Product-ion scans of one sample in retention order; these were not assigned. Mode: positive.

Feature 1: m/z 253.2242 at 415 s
50-100%: 194.150	212.113	116.067	225.138	251.118	171.087	219.204	241.869	251.171. 10-50%: 139.957.

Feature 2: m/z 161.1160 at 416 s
50-100%: 161.113	118.061	146.084. 10-50%: 143.992	131.055.

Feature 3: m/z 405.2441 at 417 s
50-100%: 325.273. 10-50%: 326.272. 0-10%: 385.324	213.224	261.167	133.084	209.193	388.258	358.236	327.287.

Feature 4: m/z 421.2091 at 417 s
50-100%: 325.274. 10-50%: 405.222	271.196	133.090	318.266	419.179	406.237	251.156	383.202	341.243.

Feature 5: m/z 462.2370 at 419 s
50-100%: 421.194. 10-50%: 439.206	271.192	287.188	289.202	423.196	325.273	398.745	381.230	257.186.

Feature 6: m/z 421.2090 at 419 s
50-100%: 301.705	419.283	405.234	341.244	155.013	363.338	325.275	271.187	318.781	341.270.

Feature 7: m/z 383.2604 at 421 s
50-100%: 107.071. 10-50%: 187.027	303.288	207.038	304.300. 0-10%: 324.322	197.220	143.015	296.095	381.199.

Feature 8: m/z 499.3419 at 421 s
50-100%: 421.194	439.200	497.317. 10-50%: 419.156	497.245	417.255	497.824	253.203	497.283	298.249.

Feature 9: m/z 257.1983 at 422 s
50-100%: 181.165	151.934	255.185	229.084	153.087. 10-50%: 149.037.

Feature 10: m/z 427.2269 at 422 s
50-100%: 324.326	142.938. 10-50%: 325.328	409.351	233.176	325.088	226.951	243.118	304.886	425.281.

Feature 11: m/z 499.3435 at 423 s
50-100%: 429.208	191.889	253.182	421.196	297.250	428.213. 10-50%: 439.207	177.115	467.308	253.213.

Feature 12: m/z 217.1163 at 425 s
50-100%: 115.058	172.937	136.989	117.064	165.098	113.966	172.145	134.993	201.038	191.873.

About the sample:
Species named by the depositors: Homo sapiens
Instrument: maXis
Title: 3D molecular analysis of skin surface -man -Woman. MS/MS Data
